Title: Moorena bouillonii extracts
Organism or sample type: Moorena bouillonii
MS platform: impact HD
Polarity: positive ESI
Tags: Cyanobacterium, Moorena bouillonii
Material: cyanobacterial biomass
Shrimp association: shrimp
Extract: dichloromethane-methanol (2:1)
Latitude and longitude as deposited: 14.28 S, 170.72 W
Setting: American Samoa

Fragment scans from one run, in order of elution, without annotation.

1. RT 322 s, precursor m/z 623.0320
mz:289.9311 ab:6 | mz:331.9446 ab:11 | mz:351.9514 ab:8 | mz:393.9639 ab:21 | mz:413.9714 ab:14
mz:415.9666 ab:12 | mz:455.9832 ab:18 | mz:457.9801 ab:6 | mz:475.9900 ab:20 | mz:477.9847 ab:34
mz:540.0040 ab:91 | mz:541.0065 ab:10 | mz:558.0146 ab:31 | mz:623.0314 ab:100

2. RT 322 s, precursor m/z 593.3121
mz:210.1312 ab:4 | mz:461.2285 ab:3 | mz:463.2089 ab:3 | mz:477.2240 ab:4 | mz:533.2513 ab:28
mz:534.2545 ab:9 | mz:535.2568 ab:3 | mz:550.2555 ab:17 | mz:551.2625 ab:41 | mz:552.2657 ab:14
mz:553.2770 ab:3 | mz:575.3036 ab:3 | mz:576.3005 ab:2 | mz:593.3115 ab:100

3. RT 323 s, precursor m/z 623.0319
mz:289.9317 ab:7 | mz:331.9441 ab:11 | mz:351.9518 ab:9 | mz:393.9637 ab:20 | mz:413.9708 ab:13
mz:415.9673 ab:13 | mz:455.9832 ab:18 | mz:457.9785 ab:6 | mz:475.9905 ab:22 | mz:477.9859 ab:36
mz:540.0040 ab:91 | mz:541.0081 ab:10 | mz:558.0156 ab:30 | mz:623.0320 ab:100

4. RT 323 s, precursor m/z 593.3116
mz:210.1326 ab:5 | mz:461.2290 ab:3 | mz:463.2111 ab:3 | mz:477.2248 ab:3 | mz:523.2719 ab:2
mz:533.2513 ab:25 | mz:534.2564 ab:11 | mz:535.2545 ab:3 | mz:550.2553 ab:14 | mz:551.2623 ab:42
mz:552.2665 ab:18 | mz:553.2719 ab:4 | mz:575.3010 ab:3 | mz:593.3114 ab:100

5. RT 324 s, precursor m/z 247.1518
mz:83.0291 ab:4 | mz:107.0310 ab:4 | mz:124.0606 ab:100 | mz:125.0646 ab:5 | mz:148.0628 ab:13
mz:165.0912 ab:13

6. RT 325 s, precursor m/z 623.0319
mz:289.9314 ab:7 | mz:331.9438 ab:12 | mz:351.9508 ab:9 | mz:393.9632 ab:23 | mz:413.9698 ab:13
mz:415.9665 ab:12 | mz:455.9823 ab:19 | mz:457.9804 ab:6 | mz:475.9895 ab:23 | mz:477.9854 ab:36
mz:540.0037 ab:94 | mz:541.0074 ab:10 | mz:558.0153 ab:32 | mz:623.0321 ab:100

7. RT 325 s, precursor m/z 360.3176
mz:79.0214 ab:3 | mz:105.0412 ab:100 | mz:106.0458 ab:11 | mz:122.0704 ab:16 | mz:149.0002 ab:16
mz:256.2485 ab:7 | mz:360.3181 ab:28

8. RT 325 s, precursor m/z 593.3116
mz:210.1298 ab:3 | mz:463.2093 ab:3 | mz:477.2225 ab:2 | mz:523.2673 ab:3 | mz:533.2538 ab:22
mz:534.2549 ab:10 | mz:550.2574 ab:8 | mz:551.2635 ab:39 | mz:552.2646 ab:13 | mz:553.2740 ab:4
mz:575.3055 ab:3 | mz:576.3049 ab:2 | mz:591.2941 ab:3 | mz:593.3113 ab:100

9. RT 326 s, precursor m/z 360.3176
mz:103.0259 ab:3 | mz:105.0412 ab:100 | mz:106.0449 ab:6 | mz:122.0701 ab:17 | mz:148.9989 ab:5
mz:256.2491 ab:5 | mz:360.3165 ab:26

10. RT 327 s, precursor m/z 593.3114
mz:461.2288 ab:3 | mz:463.2112 ab:3 | mz:477.2246 ab:2 | mz:523.2653 ab:3 | mz:533.2531 ab:23
mz:534.2552 ab:8 | mz:535.2607 ab:2 | mz:550.2551 ab:7 | mz:551.2639 ab:47 | mz:552.2664 ab:19
mz:553.2697 ab:3 | mz:575.3019 ab:7 | mz:591.2977 ab:3 | mz:593.3114 ab:100

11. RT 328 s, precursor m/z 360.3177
mz:79.0217 ab:2 | mz:103.0249 ab:3 | mz:105.0414 ab:100 | mz:106.0446 ab:8 | mz:122.0701 ab:15
mz:148.9994 ab:3 | mz:256.2498 ab:4 | mz:360.3175 ab:24

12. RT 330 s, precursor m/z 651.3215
mz:531.2352 ab:20 | mz:549.2647 ab:35 | mz:550.2570 ab:11 | mz:566.2877 ab:38 | mz:567.2870 ab:14
mz:573.2810 ab:35 | mz:574.2858 ab:12 | mz:589.2867 ab:13 | mz:591.3192 ab:100 | mz:592.3224 ab:52
mz:593.3210 ab:18 | mz:609.2714 ab:15 | mz:649.2986 ab:14 | mz:651.3259 ab:72

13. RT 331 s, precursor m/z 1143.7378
mz:403.2506 ab:3 | mz:549.2478 ab:1 | mz:564.3470 ab:3 | mz:1115.7349 ab:2 | mz:1141.6039 ab:1
mz:1143.7386 ab:100

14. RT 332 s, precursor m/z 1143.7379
mz:403.2616 ab:1 | mz:564.3384 ab:3 | mz:566.3467 ab:1 | mz:615.2994 ab:1 | mz:862.4958 ab:1
mz:863.4976 ab:1 | mz:864.4953 ab:1 | mz:1097.7305 ab:1 | mz:1098.7260 ab:1 | mz:1102.6899 ab:1
mz:1103.7245 ab:1 | mz:1115.7500 ab:2 | mz:1141.7297 ab:1 | mz:1143.7368 ab:100

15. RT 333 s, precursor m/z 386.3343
mz:103.0231 ab:2 | mz:105.0412 ab:100 | mz:106.0447 ab:11 | mz:122.0704 ab:30 | mz:123.0760 ab:2
mz:148.0529 ab:4 | mz:190.1020 ab:2 | mz:204.1199 ab:3 | mz:218.1369 ab:2 | mz:386.3332 ab:33

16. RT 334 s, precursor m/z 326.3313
mz:83.0538 ab:1 | mz:88.0442 ab:1 | mz:102.0635 ab:2 | mz:116.0789 ab:1 | mz:144.1152 ab:1
mz:158.1314 ab:2 | mz:172.1478 ab:1 | mz:251.1033 ab:1 | mz:256.2490 ab:41 | mz:257.2510 ab:8
mz:326.3316 ab:100

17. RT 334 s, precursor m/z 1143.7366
mz:403.2508 ab:2 | mz:564.3413 ab:3 | mz:565.3387 ab:2 | mz:566.3419 ab:1 | mz:594.3206 ab:1
mz:615.2902 ab:1 | mz:616.2983 ab:1 | mz:862.5002 ab:2 | mz:982.6234 ab:1 | mz:1097.7373 ab:1
mz:1102.6930 ab:2 | mz:1115.7542 ab:2 | mz:1141.5935 ab:1 | mz:1143.7367 ab:100

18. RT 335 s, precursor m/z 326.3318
mz:88.0444 ab:3 | mz:102.0630 ab:3 | mz:116.0790 ab:2 | mz:158.1308 ab:2 | mz:172.1478 ab:1
mz:256.2496 ab:43 | mz:257.2534 ab:5 | mz:326.3313 ab:100

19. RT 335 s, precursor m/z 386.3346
mz:83.0539 ab:2 | mz:97.0721 ab:3 | mz:103.0258 ab:3 | mz:105.0413 ab:100 | mz:106.0447 ab:8
mz:122.0701 ab:19 | mz:148.0529 ab:5 | mz:190.1039 ab:4 | mz:204.1195 ab:3 | mz:386.3332 ab:34

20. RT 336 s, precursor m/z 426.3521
mz:102.0624 ab:6 | mz:144.0777 ab:3 | mz:162.0905 ab:8 | mz:352.3130 ab:3 | mz:366.3284 ab:100
mz:367.3317 ab:30 | mz:368.3346 ab:3 | mz:394.3240 ab:36 | mz:395.3285 ab:10 | mz:426.3504 ab:3

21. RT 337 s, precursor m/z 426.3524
mz:102.0627 ab:4 | mz:144.0786 ab:3 | mz:162.0901 ab:8 | mz:352.3112 ab:4 | mz:366.3290 ab:100
mz:367.3313 ab:31 | mz:368.3347 ab:4 | mz:394.3245 ab:40 | mz:395.3291 ab:11 | mz:396.3326 ab:2
mz:426.3521 ab:4

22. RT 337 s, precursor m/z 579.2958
mz:435.2117 ab:2 | mz:437.2273 ab:3 | mz:463.2065 ab:2 | mz:509.2504 ab:14 | mz:510.2541 ab:6
mz:519.2389 ab:3 | mz:536.2404 ab:3 | mz:537.2479 ab:68 | mz:538.2505 ab:24 | mz:539.2612 ab:13
mz:540.2714 ab:2 | mz:551.2983 ab:4 | mz:552.2962 ab:2 | mz:579.2952 ab:100

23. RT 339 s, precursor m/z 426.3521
mz:102.0624 ab:4 | mz:144.0774 ab:4 | mz:162.0899 ab:8 | mz:352.3121 ab:3 | mz:366.3283 ab:100
mz:367.3316 ab:27 | mz:368.3326 ab:4 | mz:394.3248 ab:34 | mz:395.3278 ab:11 | mz:426.3539 ab:2

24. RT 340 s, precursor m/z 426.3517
mz:102.0623 ab:5 | mz:144.0785 ab:4 | mz:162.0904 ab:9 | mz:352.3106 ab:2 | mz:366.3286 ab:100
mz:367.3313 ab:29 | mz:368.3382 ab:3 | mz:394.3246 ab:41 | mz:395.3293 ab:11 | mz:426.3506 ab:5

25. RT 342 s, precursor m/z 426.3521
mz:102.0622 ab:4 | mz:144.0782 ab:4 | mz:156.0789 ab:2 | mz:162.0899 ab:8 | mz:352.3126 ab:5
mz:366.3284 ab:100 | mz:367.3321 ab:26 | mz:368.3346 ab:4 | mz:394.3240 ab:32 | mz:395.3276 ab:10
mz:426.3521 ab:4

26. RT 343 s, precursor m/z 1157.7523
mz:403.2501 ab:1 | mz:564.3347 ab:1 | mz:565.3547 ab:1 | mz:633.3142 ab:1 | mz:651.3197 ab:4
mz:652.3283 ab:2 | mz:673.3005 ab:22 | mz:674.3043 ab:10 | mz:675.3106 ab:2 | mz:862.4990 ab:2
mz:1111.7656 ab:1 | mz:1116.7318 ab:1 | mz:1117.7185 ab:1 | mz:1157.7517 ab:100

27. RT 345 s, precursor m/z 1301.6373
mz:573.2852 ab:5 | mz:574.2886 ab:2 | mz:633.3074 ab:44 | mz:634.3119 ab:18 | mz:635.3124 ab:5
mz:651.3183 ab:100 | mz:652.3218 ab:42 | mz:653.3243 ab:10 | mz:673.3011 ab:3

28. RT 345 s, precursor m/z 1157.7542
mz:403.2545 ab:1 | mz:564.3381 ab:2 | mz:633.3109 ab:3 | mz:634.3186 ab:1 | mz:651.3176 ab:13
mz:652.3276 ab:6 | mz:673.3003 ab:42 | mz:674.3034 ab:19 | mz:675.3083 ab:4 | mz:823.5017 ab:1
mz:1111.7534 ab:2 | mz:1116.7211 ab:2 | mz:1129.7592 ab:1 | mz:1157.7521 ab:100

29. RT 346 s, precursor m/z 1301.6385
mz:573.2839 ab:4 | mz:633.3074 ab:25 | mz:634.3115 ab:11 | mz:635.3141 ab:2 | mz:651.3181 ab:100
mz:652.3215 ab:42 | mz:653.3253 ab:9 | mz:673.3015 ab:3

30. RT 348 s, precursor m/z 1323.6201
mz:673.3013 ab:100 | mz:674.3042 ab:42 | mz:675.3076 ab:11
